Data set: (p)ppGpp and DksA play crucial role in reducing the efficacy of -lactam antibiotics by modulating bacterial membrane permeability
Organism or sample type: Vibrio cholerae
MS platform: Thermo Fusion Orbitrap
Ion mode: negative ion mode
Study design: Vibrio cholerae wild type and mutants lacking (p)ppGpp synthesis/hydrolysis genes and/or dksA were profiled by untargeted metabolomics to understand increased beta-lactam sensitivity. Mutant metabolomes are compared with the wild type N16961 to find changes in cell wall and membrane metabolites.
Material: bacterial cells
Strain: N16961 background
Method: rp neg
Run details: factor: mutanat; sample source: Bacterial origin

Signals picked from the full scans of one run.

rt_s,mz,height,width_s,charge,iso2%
615,249.153,2.1e4,5,-,-
615,852.499,1.7e4,27,-,-
615,327.191,1.3e4,30,-,-
615,112.999,1.1e4,27,-,-
615,385.010,1.0e4,41,-,-
615,232.932,9.4e3,55,-,-
615,218.989,9.0e3,32,-,-
618,323.107,3.3e4,7,-,-
618,980.664,2.8e4,7,1,-
618,469.110,1.8e4,7,-,-
620,265.094,3.8e4,7,-,-
620,265.189,2.5e4,7,-,-
620,351.291,1.6e4,9,-,-
622,269.212,3.4e4,7,-,-
622,91.014,1.1e4,30,-,-
622,337.009,7.9e3,83,-,-
624,299.259,1.8e4,7,-,-
624,297.217,1.8e4,9,-,-
624,426.253,1.4e4,11,-,-
624,271.228,9.0e3,9,-,-
624,405.268,7.4e3,11,-,-
624,317.003,4.8e3,11,-,-
625,355.112,2.3e4,9,-,-
625,501.115,1.6e4,9,-,-
625,321.153,1.3e4,27,-,-
625,183.012,1.3e4,9,-,-
625,415.001,9.2e3,83,-,-
625,986.654,9.0e3,7,-,-
625,411.133,8.1e3,7,-,-
625,229.108,6.2e3,16,-,-
627,382.131,3.6e4,12,-,-
627,427.111,1.2e4,9,-,-
627,661.464,1.0e4,32,-,-
627,746.561,9.6e3,32,-,-
627,297.207,6.4e3,12,-,-
627,371.015,5.7e3,16,-,-
629,746.458,1.5e4,16,-,-
629,437.268,1.3e4,7,-,-
629,340.984,8.7e3,74,-,-
629,365.004,8.1e3,85,-,-
629,786.518,7.2e3,20,-,-
629,329.004,7.0e3,14,-,-
629,269.002,7.0e3,23,-,-
629,137.035,6.4e3,16,-,-
629,812.543,6.1e3,21,-,-
629,497.005,5.8e3,16,-,-
631,733.503,1.7e4,30,-,-
631,680.998,7.3e3,12,-,-
631,657.450,7.0e3,21,-,-
631,173.003,6.9e3,12,-,-
632,313.238,3.1e4,7,-,-
632,619.435,3.0e4,25,1,-
632,702.472,2.8e4,12,1,-
632,508.222,1.9e4,11,-,-
632,735.482,1.7e4,21,-,-
632,295.228,1.5e4,9,-,-
632,535.240,1.4e4,7,-,-
632,251.093,1.3e4,53,-,-
632,247.001,1.3e4,48,-,-
632,654.225,1.1e4,7,-,-
632,513.259,9.7e3,11,-,-
632,853.502,8.2e3,16,-,-
632,762.462,7.7e3,12,-,-
632,148.919,7.5e3,23,-,-
632,449.005,7.5e3,87,-,-
632,493.011,6.4e3,12,-,-
632,581.527,5.4e3,25,-,-
634,660.460,2.4e4,25,-,-
634,824.468,2.1e4,25,1,-
634,751.488,8.5e3,30,-,-
634,382.995,8.2e3,53,-,-
634,143.071,7.7e3,39,-,-
634,565.011,7.0e3,18,-,-
634,466.995,6.9e3,32,-,-
634,449.023,6.9e3,20,-,-
634,774.482,6.7e3,20,-,-
634,347.014,6.3e3,60,-,-
634,411.007,5.5e3,20,-,-
634,331.002,5.4e3,14,-,-
634,317.023,5.4e3,21,-,-
636,335.014,1.2e4,110,-,-
636,401.006,1.0e4,90,-,-
636,730.540,9.0e3,41,-,-
636,367.020,8.2e3,27,-,-
636,416.999,7.3e3,39,-,-
636,433.012,7.1e3,16,-,-
636,394.995,7.0e3,9,-,-
636,551.013,6.7e3,21,-,-
636,361.010,6.6e3,16,-,-
636,615.008,6.3e3,7,-,-
638,761.459,1.6e4,25,-,-
638,470.198,1.3e4,7,-,-
638,598.517,1.2e4,12,-,-
638,597.017,8.4e3,18,-,-
638,230.986,6.4e3,51,-,-
638,399.009,6.1e3,37,-,-
638,511.002,5.6e3,12,-,-
640,648.461,1.1e4,21,-,-
640,218.988,9.1e3,7,-,-
641,762.439,3.9e4,7,-,-
641,396.146,1.7e4,16,-,-
643,311.099,3.5e4,12,1,-
643,447.144,3.4e4,16,-,-
643,312.635,2.6e4,9,-,-
643,309.713,2.6e4,12,-,-
643,369.127,1.6e4,12,-,-
643,549.245,1.2e4,9,-,-
643,441.127,1.0e4,11,-,-
643,515.131,8.9e3,9,-,-
645,477.343,3.3e4,9,-,-
645,183.012,2.5e4,12,-,-
645,314.176,1.8e4,12,-,-
645,309.718,1.7e4,14,-,-
645,312.630,1.7e4,14,-,-
645,645.326,1.6e4,9,-,-
645,467.315,1.1e4,9,-,-
645,77.917,1.1e4,9,-,-
647,311.117,2.5e4,14,-,-
647,431.558,5.8e3,9,-,-
648,974.653,2.7e4,14,1,-
648,998.653,2.3e4,12,1,-
648,321.210,7.8e3,11,-,-
650,311.236,3.1e4,7,-,-
650,299.260,2.6e4,9,-,-
650,91.013,1.1e4,32,-,-
650,327.164,7.1e3,11,-,-
652,218.988,1.3e4,18,-,-
652,565.011,7.3e3,11,-,-
652,617.004,6.6e3,12,-,-
652,183.007,5.7e3,32,-,-
654,91.014,8.7e3,20,-,-
654,360.991,5.2e3,20,-,-
654,257.005,5.2e3,25,-,-
656,464.278,2.1e4,11,-,-
656,822.452,1.1e4,18,-,-
656,437.004,7.4e3,44,-,-
656,497.024,6.0e3,7,-,-
656,613.012,5.7e3,14,-,-
656,224.999,5.5e3,35,-,-
656,579.027,5.1e3,9,-,-
656,485.024,4.6e3,14,-,-
656,436.986,4.2e3,12,-,-
657,725.472,1.8e4,19,-,-
657,606.414,1.0e4,7,-,-
657,451.039,9.3e3,87,-,-
657,500.999,9.0e3,62,-,-
657,749.473,8.7e3,12,-,-
657,549.017,8.5e3,53,-,-
657,291.200,8.4e3,12,-,-
657,429.017,7.3e3,53,-,-
657,354.984,7.2e3,23,-,-
657,651.026,7.1e3,12,-,-
657,499.003,7.0e3,65,-,-
657,463.002,6.7e3,25,-,-
657,371.015,6.6e3,51,-,-
657,439.001,6.1e3,16,-,-
657,447.027,6.1e3,21,-,-
657,645.018,6.1e3,16,-,-
657,343.000,5.4e3,12,-,-
657,814.494,5.3e3,12,-,-
657,545.024,5.2e3,17,-,-
657,433.048,5.1e3,12,-,-
657,561.017,4.7e3,9,-,-
657,204.989,4.6e3,14,-,-
659,798.452,2.1e4,17,1,-
659,689.441,1.4e4,28,1,-
659,700.492,1.3e4,23,-,-
659,720.436,1.1e4,14,-,-
659,747.455,9.1e3,7,-,-
659,302.987,8.0e3,98,-,-
659,597.018,7.3e3,10,-,-
659,481.029,6.8e3,32,-,-
659,157.050,6.6e3,55,-,-
659,361.010,6.2e3,19,-,-
659,351.045,5.8e3,23,-,-
659,432.992,5.4e3,19,-,-
659,463.022,5.3e3,17,-,-
659,507.007,5.3e3,14,-,-
659,178.994,5.2e3,10,-,-
659,194.924,4.2e3,17,-,-
661,321.221,2.3e4,7,-,-
661,644.438,1.9e4,30,-,-
661,325.254,1.5e4,16,-,-
661,988.669,1.2e4,16,1,-
661,91.014,1.1e4,17,-,-
661,202.994,8.1e3,94,-,-
661,374.990,6.5e3,14,-,-
661,563.032,6.0e3,17,-,-
661,205.029,5.8e3,39,-,-
663,361.167,3.6e4,7,-,-
663,529.305,2.7e4,7,-,-
663,315.027,4.3e3,16,-,-
664,326.751,1.7e4,9,-,-
664,323.629,1.6e4,9,-,-
664,325.240,1.6e4,7,-,-
664,800.456,8.0e3,23,-,-
666,683.493,3.2e4,7,-,-
666,325.110,2.0e4,10,-,-
666,573.332,9.2e3,7,-,-
668,134.894,3.1e4,44,-,-
